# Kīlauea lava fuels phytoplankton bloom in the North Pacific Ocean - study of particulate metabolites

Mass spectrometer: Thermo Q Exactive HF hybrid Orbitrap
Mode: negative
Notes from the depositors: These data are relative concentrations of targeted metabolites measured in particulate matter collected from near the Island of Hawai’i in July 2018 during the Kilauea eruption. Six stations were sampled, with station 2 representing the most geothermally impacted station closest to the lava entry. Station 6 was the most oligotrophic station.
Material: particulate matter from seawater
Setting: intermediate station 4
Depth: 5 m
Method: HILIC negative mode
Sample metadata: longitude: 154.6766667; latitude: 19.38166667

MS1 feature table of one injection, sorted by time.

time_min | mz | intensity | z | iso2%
7.65 | 117.0183 | 8.4e4 | - | -
7.65 | 100.9845 | 6.1e4 | - | -
7.67 | 376.9346 | 1.8e5 | - | -
7.67 | 119.0342 | 7.2e4 | - | -
7.69 | 336.0799 | 2.2e5 | - | -
7.69 | 302.0009 | 1.5e5 | - | -
7.69 | 228.0702 | 6.9e4 | - | -
7.70 | 167.0570 | 2.8e5 | - | -
7.70 | 272.8838 | 1.1e5 | - | -
7.72 | 151.0618 | 3.4e5 | - | -
7.72 | 60.9475 | 2.3e5 | - | -
7.72 | 268.0714 | 6.5e4 | - | -
7.72 | 212.1323 | 6.1e4 | - | -
7.75 | 60.9664 | 2.8e5 | - | -
7.75 | 227.7854 | 1.6e5 | - | -
7.76 | 60.9673 | 2.7e5 | - | -
7.76 | 137.9397 | 9.3e4 | - | -
7.78 | 61.0085 | 1.0e5 | - | -
7.80 | 562.8750 | 3.3e5 | - | -
7.80 | 348.8702 | 2.9e5 | - | -
7.80 | 171.1384 | 1.1e5 | - | -
7.80 | 428.8378 | 1.0e5 | - | -
7.81 | 310.9027 | 9.8e4 | - | -
7.83 | 107.9331 | 1.1e5 | - | -
7.83 | 366.0358 | 1.1e5 | - | -
7.83 | 325.0284 | 1.0e5 | - | -
7.83 | 214.8326 | 8.1e4 | - | -
7.84 | 115.0754 | 2.4e5 | - | -
7.84 | 426.8390 | 8.6e4 | - | -
7.88 | 312.9824 | 1.5e5 | - | -
7.88 | 134.8937 | 8.5e4 | - | -
7.89 | 109.0049 | 3.1e5 | - | -
7.89 | 60.9572 | 1.9e5 | - | -
7.91 | 267.0740 | 2.6e5 | - | -
7.91 | 77.9685 | 1.6e5 | - | -
7.91 | 235.9537 | 1.0e5 | - | -
7.91 | 108.9864 | 5.6e4 | - | -
7.92 | 125.8991 | 2.4e5 | - | -
7.92 | 237.8715 | 8.2e4 | - | -
7.94 | 155.0012 | 1.2e5 | - | -
